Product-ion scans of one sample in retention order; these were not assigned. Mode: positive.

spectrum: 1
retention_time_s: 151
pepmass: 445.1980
Mz: [435.698,266.144,265.142,247.133,211.111,193.092,187.110,175.076,157.103,133.087]
int: [38,140,999,103,46,39,43,43,46,48]

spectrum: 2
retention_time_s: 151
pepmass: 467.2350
Mz: [464.874,449.173,440.969,397.199,348.048,333.131,312.254,304.094,227.106,206.155]
int: [902,601,922,669,640,931,825,979,698,999]

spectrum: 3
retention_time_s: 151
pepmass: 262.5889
Mz: [261.072,260.092,251.083,244.043,242.069,240.934,222.115,197.064,175.105,102.090]
int: [218,245,999,207,228,192,258,215,215,220]

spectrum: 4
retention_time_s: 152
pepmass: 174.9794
Mz: [158.958,157.087,156.962,154.962,151.016,113.964]
int: [851,715,999,974,592,962]

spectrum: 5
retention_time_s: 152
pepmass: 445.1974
Mz: [410.828,405.959,357.910,341.238,266.146,265.142,247.131,236.041,210.115,183.149]
int: [175,100,122,162,197,999,286,144,116,104]

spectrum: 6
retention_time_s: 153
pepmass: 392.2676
Mz: [388.176,347.118,333.253,332.243,324.866,287.088,277.119,214.152,213.148,109.104]
int: [129,111,424,999,117,87,105,171,804,92]

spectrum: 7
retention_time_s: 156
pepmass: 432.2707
Mz: [416.258,415.253,327.197,283.173,254.074,221.139,177.108,133.087,131.068,89.057]
int: [210,999,77,101,52,117,105,124,50,64]

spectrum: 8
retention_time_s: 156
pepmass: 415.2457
Mz: [395.204,348.109,340.031,315.876,277.127,253.003,239.096,177.108,133.085,89.057]
int: [179,220,256,263,179,239,217,999,309,309]

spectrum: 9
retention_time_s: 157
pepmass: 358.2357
Mz: [343.225,342.223,341.216,253.167,191.124,177.111,147.101,133.083,103.075,89.058]
int: [30,101,999,54,59,156,81,225,157,37]

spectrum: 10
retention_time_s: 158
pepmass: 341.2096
Mz: [321.057,260.911,197.049,177.110,163.073,157.081,147.100,133.084,107.062,103.074]
int: [134,165,131,301,194,208,581,999,141,662]

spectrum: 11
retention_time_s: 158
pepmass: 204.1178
Mz: [186.102,186.005,184.968,167.041,166.961,162.071,159.130,158.119,133.963,132.101]
int: [213,116,372,106,108,99,108,999,149,366]

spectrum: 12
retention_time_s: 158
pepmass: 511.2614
Mz: [507.509,498.505,494.602,412.044,408.166,404.494,213.982,202.117,186.983,164.082]
int: [999,473,288,385,307,269,291,291,332,313]

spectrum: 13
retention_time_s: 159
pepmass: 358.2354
Mz: [342.221,341.216,295.942,177.108,177.005,147.127,147.100,133.085,103.076,89.058]
int: [292,999,80,55,55,58,248,184,127,124]

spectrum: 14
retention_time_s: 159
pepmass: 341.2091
Mz: [341.212,339.280,329.927,317.293,263.082,244.070,216.895,157.086,147.101,133.088]
int: [999,272,246,263,300,278,231,483,315,373]

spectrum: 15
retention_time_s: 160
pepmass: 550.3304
Mz: [546.011,534.320,533.315,466.806,435.117,371.167,277.086,177.111,145.082,133.085]
int: [103,473,999,119,119,288,110,116,112,186]

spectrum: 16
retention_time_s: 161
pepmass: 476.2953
Mz: [474.235,460.279,459.281,399.014,383.659,371.225,221.136,177.113,133.087,89.059]
int: [107,216,999,26,26,37,34,148,224,50]

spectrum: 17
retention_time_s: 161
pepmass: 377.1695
Mz: [375.203,356.891,327.887,319.172,319.131,275.859,245.041,193.090,188.054,156.099]
int: [502,431,479,680,526,573,479,999,626,662]

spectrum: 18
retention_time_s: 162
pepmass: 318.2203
Mz: [289.193,269.008,258.061,251.078,230.071,217.143,202.018,199.130,167.074,117.988]
int: [243,280,283,270,246,430,302,999,395,273]

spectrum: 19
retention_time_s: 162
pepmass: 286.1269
Mz: [266.086,246.014,214.058,158.011,157.011,156.011,135.079,131.084,92.051,81.068]
int: [64,70,85,59,190,999,69,86,71,79]

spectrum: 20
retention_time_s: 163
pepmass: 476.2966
Mz: [476.300,474.228,460.286,459.280,453.038,419.073,327.069,324.081,219.109,131.069]
int: [810,702,334,999,134,139,126,157,156,130]

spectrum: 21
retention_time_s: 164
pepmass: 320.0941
Mz: [318.226,301.064,249.110,205.096,189.093,173.060,159.095,158.993,116.983,98.975]
int: [999,350,665,424,374,330,391,417,508,445]

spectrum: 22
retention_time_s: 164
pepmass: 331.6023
Mz: [329.105,321.105,320.101,249.112,206.089,181.089,177.007,173.057,167.070,158.998]
int: [690,153,999,441,174,257,460,139,235,175]

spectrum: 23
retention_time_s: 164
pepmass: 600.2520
Mz: [495.150,477.142,268.122,267.122,251.131,250.114,249.112,237.107,231.101,219.105]
int: [45,27,66,469,40,163,999,26,30,50]

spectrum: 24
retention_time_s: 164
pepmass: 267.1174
Mz: [251.125,250.116,249.112,237.115,219.101,204.075,189.089,187.076,159.081,157.066]
int: [29,187,999,26,37,47,53,111,60,31]

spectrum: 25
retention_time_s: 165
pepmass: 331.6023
Mz: [329.107,321.103,320.103,308.062,278.086,259.073,249.109,187.075,143.105,98.975]
int: [805,320,999,287,262,251,657,303,260,331]

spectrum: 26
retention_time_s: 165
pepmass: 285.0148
Mz: [283.151,276.928,248.075,228.966,201.060,185.007,157.014,156.010,108.042,92.047]
int: [37,57,59,57,66,39,80,999,66,41]

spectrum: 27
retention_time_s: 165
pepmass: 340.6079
Mz: [329.121,321.102,320.104,305.103,249.112,213.060,206.125,181.053,162.044,123.040]
int: [307,343,999,318,785,293,290,326,307,298]

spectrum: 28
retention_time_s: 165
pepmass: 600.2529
Mz: [331.213,268.130,267.123,250.116,249.111,233.112,230.072,201.088,182.052,159.085]
int: [39,65,237,96,999,45,40,47,36,54]

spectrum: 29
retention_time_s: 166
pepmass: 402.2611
Mz: [387.238,386.248,385.241,341.216,177.111,157.083,147.097,133.084,103.074,89.059]
int: [45,177,999,42,141,58,86,160,215,74]

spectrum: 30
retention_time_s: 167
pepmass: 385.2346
Mz: [385.240,364.090,301.886,272.863,192.986,181.052,177.115,147.099,133.090,103.075]
int: [999,199,182,166,179,359,609,159,199,290]

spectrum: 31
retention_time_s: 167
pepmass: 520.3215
Mz: [504.306,503.306,459.277,397.241,283.171,265.166,221.135,177.112,133.086,89.058]
int: [285,999,57,49,45,57,74,174,204,93]

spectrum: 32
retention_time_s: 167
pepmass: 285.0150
Mz: [267.266,249.292,246.876,230.928,225.937,225.094,216.125,157.024,156.013,139.119]
int: [365,261,365,334,452,274,269,374,999,243]

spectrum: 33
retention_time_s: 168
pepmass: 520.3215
Mz: [507.491,504.309,503.306,459.291,415.251,344.970,265.169,177.111,133.084,89.058]
int: [118,298,999,35,50,40,42,174,121,69]

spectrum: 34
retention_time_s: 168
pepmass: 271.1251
Mz: [252.926,234.947,234.053,233.085,216.934,196.079,157.079,146.021,118.997,90.974]
int: [891,698,566,517,596,517,999,590,656,451]

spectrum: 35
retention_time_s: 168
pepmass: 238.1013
Mz: [225.999,220.104,219.102,219.047,203.151,192.100,166.085,161.990,149.018,120.079]
int: [134,214,158,241,124,999,198,114,125,933]

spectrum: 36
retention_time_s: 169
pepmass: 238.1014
Mz: [238.103,207.046,192.103,166.086,155.056,133.015,131.085,131.048,120.081,93.069]
int: [532,371,999,721,384,306,402,395,728,494]

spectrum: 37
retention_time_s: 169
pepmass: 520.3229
Mz: [517.238,511.038,508.020,507.498,503.313,498.492,420.069,384.855,371.254,363.028]
int: [208,217,212,999,541,595,221,290,225,259]

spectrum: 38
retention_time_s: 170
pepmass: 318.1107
Mz: [303.896,299.110,245.081,231.967,225.075,215.978,175.087,141.086,129.060,85.026]
int: [834,933,743,999,785,777,809,694,685,817]

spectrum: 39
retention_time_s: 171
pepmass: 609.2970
Mz: [607.239,606.210,536.180,528.271,468.997,398.855,394.956,344.862,335.093,325.192]
int: [999,143,153,143,187,177,142,177,145,142]

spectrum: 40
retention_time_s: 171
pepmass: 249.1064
Mz: [249.110,221.933,218.071,208.070,204.077,204.011,199.076,189.089,177.086,117.090]
int: [999,87,103,80,150,76,77,120,102,89]

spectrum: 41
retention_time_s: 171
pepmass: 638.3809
Mz: [638.388,635.620,621.370,583.065,468.165,426.091,380.127,378.058,364.821,133.087]
int: [999,328,671,328,331,318,315,340,328,318]

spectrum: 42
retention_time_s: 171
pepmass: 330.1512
Mz: [312.129,311.126,265.120,259.915,243.149,241.080,238.091,237.091,206.059,163.020]
int: [507,999,246,253,249,358,818,482,259,281]

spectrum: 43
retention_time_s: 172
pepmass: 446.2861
Mz: [431.279,430.271,429.270,221.135,191.129,177.111,147.101,133.084,103.075,89.059]
int: [45,227,999,52,60,111,165,138,137,44]

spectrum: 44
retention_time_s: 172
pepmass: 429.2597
Mz: [371.226,239.145,235.157,221.141,191.126,177.110,147.102,133.084,103.074,89.058]
int: [123,121,98,215,275,770,826,999,513,343]

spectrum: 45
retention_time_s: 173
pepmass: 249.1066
Mz: [220.111,218.111,203.996,203.069,189.087,187.079,178.060,170.070,161.095,159.079]
int: [426,352,343,948,999,387,317,544,436,548]

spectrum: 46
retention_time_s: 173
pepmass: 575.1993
Mz: [572.725,572.330,528.670,527.014,443.171,376.441,220.087,176.025,157.083,129.070]
int: [248,412,214,208,359,198,222,210,999,198]

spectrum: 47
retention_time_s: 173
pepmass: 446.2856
Mz: [444.171,443.165,430.269,429.270,191.129,177.112,147.100,133.084,103.076,89.060]
int: [290,88,253,999,92,78,191,174,87,151]

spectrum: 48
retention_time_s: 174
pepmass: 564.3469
Mz: [549.335,548.337,547.331,461.040,367.109,280.081,224.059,177.110,133.086,130.066]
int: [157,249,999,126,116,126,133,117,569,119]

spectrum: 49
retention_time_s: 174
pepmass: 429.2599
Mz: [429.257,422.178,399.889,391.206,380.080,359.099,311.162,271.930,133.076,103.073]
int: [397,339,292,332,361,394,565,383,324,999]

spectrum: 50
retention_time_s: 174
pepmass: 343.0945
Mz: [341.172,314.104,289.202,283.153,233.147,204.093,181.051,158.086,88.052,86.096]
int: [301,323,264,274,255,292,999,270,292,258]

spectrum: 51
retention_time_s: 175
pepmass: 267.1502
Mz: [257.086,250.110,249.145,249.109,225.051,221.086,205.090,187.073,171.079,135.125]
int: [68,65,87,999,63,57,68,96,64,53]

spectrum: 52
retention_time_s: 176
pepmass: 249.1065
Mz: [232.108,231.933,231.112,207.059,187.075,185.901,169.019,134.941,133.086,95.082]
int: [482,815,637,283,999,574,545,609,510,659]

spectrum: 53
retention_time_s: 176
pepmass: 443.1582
Mz: [398.366,398.151,397.360,392.452,361.382,344.394,322.062,278.119,225.115,175.037]
int: [973,765,773,999,877,895,895,782,765,738]

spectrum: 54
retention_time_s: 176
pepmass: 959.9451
Mz: [959.958,957.998,950.440,906.396,888.989,808.461,750.269,676.210,558.006,534.932]
int: [999,591,333,301,269,293,258,274,320,253]

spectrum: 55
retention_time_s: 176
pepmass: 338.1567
Mz: [338.161,318.084,312.086,301.205,273.888,223.071,195.105,193.950,189.109,177.015]
int: [852,799,808,826,791,982,999,982,817,913]

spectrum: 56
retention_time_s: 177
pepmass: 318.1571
Mz: [316.167,295.080,280.912,233.070,230.929,228.025,211.100,181.047,165.102,97.028]
int: [904,655,655,695,837,722,763,999,985,682]

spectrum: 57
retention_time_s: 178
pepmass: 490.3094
Mz: [474.299,473.296,327.194,235.158,191.127,177.112,147.099,133.084,103.074,89.057]
int: [277,999,33,31,83,64,110,220,272,40]

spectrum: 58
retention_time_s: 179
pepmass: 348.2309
Mz: [328.119,308.902,292.196,291.111,275.067,229.140,165.077,164.074,163.069,99.063]
int: [89,105,130,142,87,999,109,99,107,102]

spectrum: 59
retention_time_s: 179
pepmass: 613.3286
Mz: [565.183,472.793,455.785,453.198,435.166,423.980,251.071,205.039,169.088,167.066]
int: [999,664,716,619,776,888,694,634,850,738]

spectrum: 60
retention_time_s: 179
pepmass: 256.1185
Mz: [251.061,236.947,234.112,233.079,231.102,177.008,173.132,161.064,109.103,83.047]
int: [282,999,632,319,279,288,301,661,288,335]

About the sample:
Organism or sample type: Homo sapiens
Mass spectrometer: maXis
Preparation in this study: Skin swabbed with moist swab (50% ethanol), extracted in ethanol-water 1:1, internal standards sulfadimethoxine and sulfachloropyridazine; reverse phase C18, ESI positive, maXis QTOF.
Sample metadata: material: facial skin swab; clinical group: healthy; method: C18 reverse phase, ESI positive, maXis; extract: ethanol-water 1:1
Project: Shiseido skin samples
Repository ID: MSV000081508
